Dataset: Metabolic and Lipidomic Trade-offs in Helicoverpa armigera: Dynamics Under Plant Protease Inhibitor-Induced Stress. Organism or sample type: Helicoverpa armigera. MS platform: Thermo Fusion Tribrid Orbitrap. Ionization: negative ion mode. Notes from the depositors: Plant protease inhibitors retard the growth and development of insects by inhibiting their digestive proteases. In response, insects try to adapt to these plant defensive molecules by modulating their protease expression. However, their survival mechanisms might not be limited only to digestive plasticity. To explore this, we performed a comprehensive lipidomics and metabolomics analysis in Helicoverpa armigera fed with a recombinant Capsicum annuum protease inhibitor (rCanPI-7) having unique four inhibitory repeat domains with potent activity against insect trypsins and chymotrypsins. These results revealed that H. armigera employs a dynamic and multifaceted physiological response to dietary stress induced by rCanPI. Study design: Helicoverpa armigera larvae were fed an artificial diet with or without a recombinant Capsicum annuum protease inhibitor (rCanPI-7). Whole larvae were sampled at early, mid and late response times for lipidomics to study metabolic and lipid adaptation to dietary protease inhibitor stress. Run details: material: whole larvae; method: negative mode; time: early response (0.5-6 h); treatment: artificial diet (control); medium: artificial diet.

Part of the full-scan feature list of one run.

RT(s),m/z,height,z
703,774.6082,2.7e4,-
703,910.5597,2.4e4,1
703,827.5916,2.0e4,-
703,973.7387,1.8e4,-
703,904.5305,1.6e4,1
703,1014.4925,1.6e4,-
703,858.5867,1.4e4,-
703,799.6022,1.2e4,-
703,316.9485,1.1e4,-
703,455.1029,9.6e3,-
705,763.5993,7.2e4,1
705,714.5466,3.7e4,-
705,798.5291,2.6e4,1
705,861.5951,2.0e4,1
705,891.5972,1.4e4,-
705,910.5835,1.0e4,-
707,614.5381,5.4e4,1
707,846.5482,3.3e4,-
707,1008.5404,2.7e4,1
707,691.3017,2.0e4,-
707,692.3044,1.5e4,-
707,719.5736,1.3e4,-
708,713.5624,8.4e4,1
708,798.6132,3.4e4,1
708,616.5092,2.7e4,1
708,670.5647,2.5e4,1
708,201.1442,2.3e4,-
708,691.3041,1.6e4,-
708,605.5169,1.2e4,-
710,804.6235,6.0e4,-
710,775.6388,4.7e4,-
710,873.5956,2.5e4,1
710,786.6116,2.3e4,-
710,1159.7224,1.8e4,1
710,738.5104,1.6e4,1
710,676.5150,1.6e4,-
710,201.1472,1.6e4,-
710,201.3945,1.0e4,-
710,311.1693,9.7e3,-
712,885.5969,6.3e4,1
712,580.5327,4.2e4,-
712,833.5547,2.8e4,-
712,775.5468,2.6e4,-
712,694.5262,2.4e4,1
712,979.5614,2.3e4,-
712,586.4988,1.3e4,-
712,592.5321,1.2e4,-
712,859.5591,1.2e4,-
714,824.5474,3.3e4,1
714,598.4983,2.7e4,-
716,702.5465,7.0e4,1
716,863.5236,4.3e4,-
716,775.6548,1.9e4,-
716,838.5975,9.5e3,-
719,828.6283,5.2e4,1
719,207.6486,3.5e4,-
719,200.5990,1.2e4,-
719,856.5041,9.3e3,-
721,773.4200,8.8e4,-
721,727.4135,7.3e4,1
721,207.6512,2.0e4,-
723,831.5473,6.1e4,1
723,607.4974,2.3e4,-
723,718.5444,2.2e4,1
723,347.1723,1.8e4,-
723,207.8980,1.4e4,-
723,207.7747,1.3e4,-
724,862.5196,8.0e4,-
726,800.6288,7.3e4,1
726,561.4903,6.3e4,1
726,830.5370,5.0e4,1
726,663.5225,3.9e4,1
726,798.5567,3.7e4,-
726,774.4199,3.5e4,1
726,776.5646,3.5e4,1
726,847.5833,3.1e4,1
726,582.5481,2.5e4,-
726,535.4748,2.5e4,1
726,703.5796,1.8e4,-
726,914.5559,1.3e4,-
730,807.6257,8.0e4,1
730,820.5494,7.6e4,1
730,880.5317,5.9e4,1
730,467.4117,4.6e4,1
730,924.5971,4.6e4,-
730,888.5541,4.5e4,-
730,901.5903,4.5e4,-
730,606.5497,3.8e4,-
730,720.5419,3.7e4,1
730,684.5800,3.5e4,1
730,642.5254,3.4e4,1
730,714.5463,3.1e4,1
730,672.5805,2.2e4,-
730,618.5246,1.9e4,-
730,696.5411,1.6e4,-
730,886.6232,1.4e4,-
730,733.5900,1.3e4,-
730,784.5678,1.0e4,-
730,960.5524,9.1e3,-
733,796.5874,8.6e4,-
